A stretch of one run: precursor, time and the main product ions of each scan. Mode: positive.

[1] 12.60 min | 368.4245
69.069 2
80.945 2
162.094 1
185.041 14
203.049 3
219.010 1
230.106 2
262.080 4
294.052 30
324.325 21
325.324 5
326.325 4
365.102 2
368.424 100

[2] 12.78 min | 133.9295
59.928 8
67.933 13
69.993 18
79.995 8
83.995 45
98.960 22
100.956 16
108.959 12
115.963 14
118.969 10
124.963 88
126.964 100
128.961 36
130.956 11

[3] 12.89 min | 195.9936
84.937 15
96.965 14
108.961 60
110.976 19
113.940 100
117.932 11
135.042 23
137.962 22
140.951 29
151.939 40
153.936 12
154.968 50
155.970 11
169.073 13

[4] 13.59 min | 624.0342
269.937 1
331.953 1
351.956 1
393.969 2
413.976 1
415.973 1
455.987 2
475.990 2
477.988 4
540.005 10
541.008 1
558.015 4
622.029 100
624.031 2

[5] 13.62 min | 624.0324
289.943 1
331.955 2
393.970 3
413.976 2
415.970 1
455.987 1
475.991 3
477.987 4
540.005 11
558.015 3
622.029 100
624.030 3

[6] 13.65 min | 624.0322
331.952 2
393.971 2
413.975 2
415.971 1
455.987 2
475.993 3
477.990 3
540.005 11
541.012 2
558.017 4
622.029 100
624.035 2

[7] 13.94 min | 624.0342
331.953 1
351.960 1
393.970 2
413.977 1
415.970 2
455.987 2
475.992 2
477.987 4
540.004 11
541.008 1
558.016 4
622.029 100
624.034 2

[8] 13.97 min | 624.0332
331.953 1
393.970 3
413.977 1
415.972 2
455.986 2
475.993 2
477.988 3
540.005 10
558.016 3
622.029 100
624.031 2

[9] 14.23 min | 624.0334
269.934 1
393.970 2
413.976 1
415.972 2
455.987 2
475.994 2
477.989 4
540.005 11
541.010 1
558.016 2
622.029 100
624.030 3

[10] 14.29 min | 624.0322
331.954 1
393.971 2
413.976 1
415.972 2
455.986 2
475.993 2
477.990 3
540.005 11
558.015 3
622.029 100
624.030 3

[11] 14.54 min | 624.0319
331.952 1
393.970 3
413.979 1
415.971 2
455.990 3
475.995 2
477.989 4
540.006 10
541.006 1
558.017 4
622.029 100
624.034 2

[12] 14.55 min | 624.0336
393.970 2
413.976 1
415.970 1
455.985 2
475.992 2
477.991 4
540.006 11
558.016 3
622.029 100
624.033 3

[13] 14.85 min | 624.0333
393.970 2
413.974 1
455.987 2
475.994 2
477.988 3
540.004 10
541.009 1
558.016 4
622.029 100
624.033 2

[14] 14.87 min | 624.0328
331.953 1
393.971 3
413.976 1
415.971 2
455.986 2
475.992 2
477.988 5
540.006 11
558.015 4
622.029 100
624.033 3

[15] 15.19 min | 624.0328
289.943 1
331.953 1
393.969 2
413.978 2
415.972 1
455.987 3
475.994 3
477.989 3
540.005 10
558.017 3
622.029 100
624.034 2

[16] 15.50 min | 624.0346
289.942 1
331.952 2
393.969 3
413.978 2
455.987 2
475.991 2
477.988 3
540.005 11
558.018 4
622.028 100
624.036 2

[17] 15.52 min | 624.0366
331.951 1
351.959 1
393.970 2
413.975 2
415.973 1
455.985 2
475.992 2
477.988 5
540.005 11
541.008 1
558.016 4
622.028 100
624.032 2

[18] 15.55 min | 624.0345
393.972 2
413.977 2
415.970 1
455.991 2
457.984 1
475.992 2
477.986 4
540.006 11
541.005 2
558.015 4
622.029 100
624.033 2

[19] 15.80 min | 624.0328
289.942 1
331.953 1
351.958 2
393.971 3
413.976 2
415.969 2
455.987 2
475.993 2
477.988 5
540.005 11
541.008 1
558.015 4
622.029 100
624.032 1

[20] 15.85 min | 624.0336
331.952 1
351.960 1
393.970 2
413.977 1
415.971 1
455.987 1
475.991 2
477.988 5
540.005 11
558.016 3
622.029 100
624.030 2

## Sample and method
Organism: Pseudomonas aeruginosa
Instrument: impact
This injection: time: 72 h; medium: SCFM1; strain: PAO1
Data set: Porcine Gastric Mucin Impacts Pseudomonas aeruginosa Chemotype
Keywords: mucin, porcine gastric mucin, artificial sputum medium, ASM
